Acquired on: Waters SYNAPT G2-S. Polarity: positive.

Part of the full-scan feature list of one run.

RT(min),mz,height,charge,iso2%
1.28,802.236,9.5e2,-,-
1.38,160.899,7.9e2,-,-
1.41,779.138,1.8e3,1,-
1.41,330.093,8.8e2,-,-
1.43,403.097,6.4e2,-,-
1.47,422.465,7.0e2,-,-
1.47,284.991,6.9e2,-,-
1.47,763.206,6.5e2,-,-
1.52,528.510,7.7e2,-,-
1.52,516.536,6.8e2,-,-
1.53,415.147,6.6e2,-,-
1.55,538.155,1.0e3,-,-
1.55,530.521,1.0e3,-,-
1.57,269.300,8.9e2,-,-
1.65,389.393,6.5e2,-,-
1.67,781.143,9.3e2,1,-
1.68,361.067,6.1e2,-,-
1.70,837.222,6.7e2,-,-
1.84,762.211,1.6e3,-,-
1.84,837.227,6.3e2,-,-
1.87,689.189,6.3e2,-,-
1.93,359.119,1.5e3,-,-
1.93,688.189,1.4e3,-,-
1.95,802.233,9.2e2,-,-
1.95,707.121,8.5e2,-,-
1.97,407.182,6.1e2,-,-
2.00,386.118,1.4e3,1,-
2.00,302.100,8.3e2,-,-
2.00,154.084,6.8e2,-,-
2.02,231.063,1.7e3,-,-
2.02,149.024,1.0e3,-,-
2.02,185.078,7.6e2,-,-
2.04,305.041,6.7e2,-,-
2.04,294.070,6.2e2,-,-
2.05,315.083,1.1e3,-,-
2.05,360.083,7.8e2,-,-
2.05,403.098,7.7e2,-,-
2.05,522.589,6.7e2,1,-
2.07,613.173,1.4e3,-,-
2.09,160.899,8.0e2,-,-
2.12,446.129,7.5e2,-,-
2.19,779.140,1.5e3,-,-
2.19,423.159,8.6e2,-,-
2.25,330.096,6.1e2,-,-
2.27,440.171,6.4e2,-,-
2.29,422.467,6.3e2,-,-
2.32,304.057,1.1e3,-,-
2.32,516.534,9.4e2,-,-
2.36,459.469,3.5e3,-,-
2.39,761.209,3.3e3,-,-
2.43,366.407,6.4e2,-,-
2.47,802.242,7.4e2,-,-
2.64,613.174,8.5e2,-,-
2.74,258.276,7.4e2,-,-
2.76,401.212,7.3e2,-,-
2.79,780.141,8.0e2,-,-
2.89,289.067,7.9e2,-,-
2.93,348.321,6.1e2,-,-
2.95,460.472,8.0e2,-,-
3.18,612.179,1.0e3,-,-
3.21,522.588,6.2e2,1,-
3.29,551.625,1.1e3,-,-
3.38,688.194,7.8e2,-,-
3.60,164.969,6.5e2,-,-
3.82,182.188,4.4e3,1,-
3.82,616.397,6.1e2,-,-
3.83,802.237,6.2e2,-,-
3.83,393.245,6.1e2,-,-
3.85,348.321,9.4e2,-,-
3.85,111.090,8.8e2,-,-
3.85,570.589,7.2e2,-,-
3.90,801.237,1.3e3,-,-
3.92,310.163,1.0e3,-,-
3.94,393.242,8.5e2,-,-
3.97,352.209,8.6e2,-,-
3.97,346.125,6.6e2,-,-
3.99,288.083,8.3e2,-,-
4.00,170.127,7.4e2,-,-
4.02,762.213,1.0e3,-,-
4.04,346.066,6.2e2,-,-
4.07,528.508,6.3e2,-,-
4.10,149.024,1.0e3,-,-
4.12,688.190,7.1e2,-,-
4.15,802.234,6.3e2,-,-
4.22,154.084,6.2e2,-,-
4.24,144.100,9.2e2,-,-
4.27,359.118,1.0e3,-,-
4.34,688.189,6.4e2,-,-
4.35,551.628,6.5e2,-,-
4.39,536.158,6.1e2,1,-
4.42,802.240,6.0e2,-,-
4.60,615.395,1.1e3,-,-
4.62,688.189,6.4e2,-,-
4.66,111.091,6.1e2,-,-
4.69,176.873,6.2e2,-,-
4.72,800.239,1.1e3,-,-
4.72,348.323,6.6e2,-,-
4.76,265.114,1.1e3,-,-
4.76,836.219,6.3e2,1,-
4.78,779.133,9.3e2,-,-
5.01,762.209,9.5e2,-,-
5.03,836.234,7.8e2,-,-
5.18,781.138,7.0e2,-,-
5.19,312.151,7.7e2,1,-
5.23,304.055,7.1e2,-,-
5.24,779.139,9.0e2,1,-
5.24,473.127,6.4e2,-,-
5.30,160.899,8.1e2,-,-
5.30,393.243,6.4e2,-,-
5.31,430.154,7.0e2,-,-
5.36,148.996,6.2e2,-,-
5.38,253.044,1.7e3,-,-
5.38,420.234,6.3e2,-,-
5.43,836.213,6.1e2,-,-
5.58,133.022,6.1e2,-,-
5.58,144.925,6.1e2,-,-
5.71,231.064,1.2e3,-,-
5.71,439.166,8.4e2,-,-
5.76,800.241,8.6e2,-,-
5.78,551.624,8.0e2,-,-
5.83,295.126,6.9e2,-,-
5.88,430.154,8.2e2,-,-
5.90,194.115,7.0e2,-,-
6.02,516.529,6.5e2,-,-
6.07,612.173,1.0e3,-,-
6.28,836.224,1.1e3,-,-
6.52,423.193,1.4e3,-,-
6.55,348.320,9.0e2,-,-
6.55,276.104,7.6e2,-,-
6.55,799.235,7.4e2,-,-
6.55,355.064,6.9e2,1,-
6.55,224.091,6.7e2,-,-
6.55,473.127,6.6e2,-,-
6.67,687.190,1.5e3,-,-
6.69,799.236,6.8e2,-,-
6.72,224.089,9.1e2,-,-
6.80,278.097,7.7e2,-,-
6.84,836.236,6.9e2,-,-
6.86,688.188,7.9e2,1,-
6.86,387.120,6.1e2,-,-
6.87,393.242,8.7e2,-,-
6.92,457.153,7.7e2,-,-
6.94,611.174,1.3e3,-,-
6.94,360.121,8.8e2,-,-
6.96,282.088,8.4e2,-,-
6.96,762.214,8.2e2,-,-
6.96,338.157,7.8e2,-,-
6.96,186.055,7.8e2,-,-
6.96,344.109,7.4e2,-,-
6.96,415.148,6.5e2,-,-
7.43,762.206,1.1e3,-,-
7.46,154.084,7.4e2,-,-
7.51,473.126,6.4e2,-,-
7.53,536.157,8.3e2,-,-
7.58,612.172,1.1e3,-,-
7.63,334.132,1.2e3,-,-
7.64,355.065,8.5e2,-,-
7.66,835.227,2.3e3,-,-
7.76,836.231,9.8e2,-,-
7.83,835.237,1.1e3,-,-
7.83,332.184,6.7e2,-,-
7.86,224.090,1.2e3,-,-
7.86,551.623,6.1e2,-,-
7.91,377.091,7.7e2,-,-
7.91,283.085,6.3e2,-,-
7.93,404.091,6.1e2,-,-
7.95,185.078,7.5e2,-,-
7.96,836.225,1.1e3,-,-
8.02,487.499,1.3e3,-,-
8.02,344.108,8.9e2,-,-
8.03,332.182,7.3e2,-,-
8.03,501.190,6.1e2,-,-
8.05,281.086,5.0e3,-,-
8.05,330.094,1.3e3,-,-
8.05,186.056,9.5e2,-,-
8.07,345.093,6.5e2,-,-
8.10,414.163,9.0e2,-,-
8.13,324.179,8.1e2,-,-
8.22,316.080,8.8e2,-,-
8.22,688.188,8.3e2,-,-
8.22,289.085,6.2e2,-,-
8.25,611.175,1.4e3,-,-
8.40,401.128,6.4e2,-,-
8.45,324.143,8.2e2,-,-
8.47,377.091,9.0e2,-,-
8.48,310.163,1.4e3,-,-
8.50,403.144,6.1e2,-,-
8.52,360.123,1.2e3,-,-
8.52,269.299,7.0e2,-,-
8.54,403.095,9.8e2,-,-
8.54,329.099,6.5e2,-,-
8.59,404.091,7.0e2,-,-
8.60,536.157,6.2e2,-,-
8.63,261.073,8.0e2,-,-
8.65,612.173,1.1e3,-,-
8.77,762.214,6.6e2,-,-
8.80,836.235,8.1e2,-,-
8.90,210.071,6.2e2,-,-
8.94,275.102,2.4e3,1,18
8.95,345.093,7.4e2,-,-
8.99,282.088,1.1e3,-,-
8.99,403.146,8.1e2,-,-
9.00,283.082,6.2e2,-,-
9.06,762.207,1.2e3,-,-
9.06,419.117,6.8e2,-,-
9.09,316.080,1.0e3,-,-
9.12,290.070,7.8e2,-,-
9.14,266.115,1.2e3,-,-
9.19,688.187,9.7e2,-,-
9.20,361.118,6.2e2,-,-
9.22,169.131,7.3e2,-,-
9.24,287.088,1.8e3,-,-
9.26,431.156,8.4e2,-,-
9.27,231.063,3.6e3,-,-
9.27,377.095,7.2e2,-,-
9.29,454.153,7.6e2,-,-
9.32,359.119,8.5e3,1,-
9.32,265.112,7.0e3,-,-
9.32,289.067,4.4e3,-,-
9.32,386.118,3.7e3,1,-
9.32,288.083,3.3e3,-,-
9.32,332.109,9.6e2,-,-
9.32,360.084,7.4e2,-,-
9.34,375.092,9.6e3,1,-
9.34,402.092,6.6e3,1,-
9.34,350.106,3.5e3,1,-
9.34,430.155,3.3e3,-,-
9.34,334.132,3.1e3,-,-
9.34,315.082,2.8e3,1,-
9.34,304.057,2.0e3,-,-
9.34,473.127,1.6e3,-,-
9.34,346.067,1.5e3,1,-
9.34,457.154,1.2e3,-,-
9.34,360.082,1.1e3,-,-
9.34,352.120,1.1e3,-,-
9.34,528.189,9.0e2,-,-
9.34,387.090,8.3e2,-,-
9.34,501.190,8.3e2,-,-
9.34,470.128,8.0e2,-,-
9.36,310.127,2.8e3,1,-
9.36,324.143,1.2e3,-,-
9.36,186.056,1.0e3,-,-
9.36,127.073,1.0e3,-,-
9.36,190.104,6.8e2,-,-
9.36,320.111,6.7e2,-,-
9.36,147.008,6.7e2,-,-
9.38,226.104,4.1e3,1,-
9.38,432.173,3.0e3,1,-
9.38,149.024,2.6e3,-,-
9.38,346.126,2.5e3,-,-
9.38,408.174,1.5e3,1,-
9.38,180.099,1.3e3,-,-
9.38,163.073,1.0e3,-,-
9.38,253.115,1.0e3,-,-
9.38,240.229,1.0e3,-,-
9.38,199.105,9.6e2,-,-
9.38,118.084,9.2e2,-,-
9.38,364.136,7.8e2,-,-
9.38,225.121,7.6e2,-,-
9.38,277.114,7.1e2,-,-
9.38,135.079,6.9e2,-,-
9.38,435.174,6.6e2,-,-
9.38,328.115,6.6e2,-,-
9.38,390.163,6.2e2,-,-
9.39,182.079,4.0e3,1,-
9.39,312.150,3.9e3,1,-
9.39,154.084,2.7e3,1,-
9.39,295.125,2.6e3,1,-
9.39,208.094,1.5e3,-,-
9.39,337.137,1.5e3,1,-
9.39,414.162,1.4e3,-,-
9.39,415.146,1.4e3,1,-
9.39,373.136,1.3e3,-,-
9.39,164.089,1.1e3,-,-
9.39,185.078,1.0e3,-,-
9.39,155.068,9.9e2,-,-
9.39,185.060,9.7e2,-,-
9.39,319.127,9.4e2,-,-
9.39,194.151,8.4e2,-,-
9.39,280.114,8.2e2,-,-
9.39,417.162,7.8e2,-,-
9.39,329.099,7.4e2,-,-
9.39,361.134,7.1e2,-,-
9.39,363.153,6.8e2,-,-
9.39,488.197,6.8e2,-,-
9.41,302.099,2.3e3,-,-
9.41,278.098,1.5e3,1,-
9.41,764.628,6.9e2,-,-
9.41,232.094,6.9e2,-,-
9.41,128.069,6.3e2,-,-
9.41,338.158,6.2e2,-,-
9.41,461.198,6.0e2,-,-
9.44,447.130,8.1e2,-,-
9.44,209.150,7.4e2,-,-
9.44,283.084,6.1e2,-,-
9.46,401.128,8.8e2,-,-
9.46,282.089,8.6e2,-,-
9.47,232.064,6.4e2,-,-
9.49,373.066,6.6e2,-,-
9.51,352.120,7.7e2,-,-
9.54,415.146,8.6e2,-,-
9.66,168.045,2.3e3,1,-
9.66,352.209,1.1e3,-,-
9.66,285.330,7.6e2,-,-
9.66,377.087,7.1e2,-,-
9.68,194.076,1.7e3,1,-
9.68,289.087,7.5e2,-,-
9.68,291.082,6.3e2,-,-
9.71,326.373,7.2e2,-,-
10.01,348.321,1.1e3,1,-
10.04,294.169,1.7e3,-,-
10.13,439.167,6.6e2,-,-
10.13,291.081,6.4e2,-,-
10.22,329.103,6.1e2,-,-
10.26,345.093,7.7e2,-,-
10.28,454.154,9.0e2,-,-
10.30,404.090,8.5e2,-,-
10.30,419.118,8.3e2,-,-
10.30,316.076,7.6e2,-,-
10.30,232.062,6.2e2,-,-
10.31,294.069,8.0e2,-,-
10.31,229.049,6.9e2,-,-
10.31,361.117,6.8e2,-,-
10.33,306.044,6.8e2,-,-
10.33,528.189,6.7e2,1,-
10.37,224.090,2.1e3,-,-
10.37,303.061,9.6e2,-,-
10.37,318.072,8.6e2,-,-
10.38,303.082,6.2e2,-,-
10.43,360.121,1.8e3,-,-
10.43,316.081,1.0e3,-,-
10.43,332.109,8.1e2,-,-
10.43,361.069,7.2e2,-,-
10.43,470.128,6.5e2,-,-
10.45,290.070,1.0e3,-,-
10.45,371.118,9.4e2,-,-
10.45,336.147,7.3e2,-,-
10.45,335.136,6.6e2,-,-
10.45,311.130,6.6e2,-,-
10.45,305.059,6.4e2,-,-
10.45,472.165,6.2e2,-,-
10.45,180.099,6.2e2,-,-
10.47,403.094,1.4e3,-,-
10.47,377.091,9.5e2,-,-
10.47,361.066,6.6e2,-,-
10.49,315.082,2.8e3,-,-
10.49,287.088,2.2e3,-,-
10.49,544.163,1.0e3,-,-
10.49,361.120,7.8e2,-,-
10.51,431.158,9.1e2,-,-
10.55,190.105,6.5e2,-,-
10.55,232.064,6.5e2,-,-
10.58,228.086,6.9e2,-,-
10.62,764.626,7.8e2,-,-
10.62,352.121,7.3e2,-,-
10.63,210.071,8.9e2,-,-
10.69,122.079,7.9e2,-,-
10.72,316.081,9.4e2,-,-
10.82,401.126,9.3e2,-,-
10.82,232.065,6.4e2,-,-
10.92,612.167,6.8e2,-,-
10.94,348.321,1.0e3,-,-
11.05,286.069,6.2e2,-,-
11.12,373.133,6.1e2,-,-
11.15,835.219,8.9e2,-,-
11.19,762.212,8.7e2,1,-
11.29,764.627,7.0e2,-,-
11.32,408.172,9.6e2,1,-
11.32,240.229,8.9e2,-,-
11.32,348.082,6.2e2,-,-
11.39,361.065,6.4e2,-,-
11.41,209.151,8.2e2,-,-
11.53,688.189,6.5e2,-,-
11.61,336.148,8.2e2,-,-
11.62,332.109,9.1e2,-,-
11.62,764.630,8.3e2,-,-
11.64,835.228,1.3e3,-,-
11.64,612.174,8.3e2,-,-
11.64,332.056,7.1e2,-,-
11.67,259.057,7.4e2,-,-
11.69,387.093,8.2e2,-,-
11.71,386.118,4.5e3,-,-
11.71,288.084,4.0e3,-,-
11.71,334.132,2.8e3,-,-
11.71,415.147,8.2e2,-,-
11.71,488.138,6.3e2,-,-
11.73,350.106,3.2e3,-,-
11.74,316.081,8.8e2,-,-
11.78,447.131,8.5e2,-,-
11.79,286.068,8.5e2,-,-
11.79,263.052,6.1e2,-,-
11.81,261.073,1.2e3,-,-
11.83,835.227,1.1e3,-,-
11.83,556.433,6.3e2,-,-
11.86,373.131,6.2e2,-,-
12.01,417.108,6.3e2,-,-
12.06,332.109,8.8e2,-,-
12.10,291.082,6.6e2,-,-
12.13,611.177,1.0e3,-,-
12.16,360.082,1.5e3,-,-
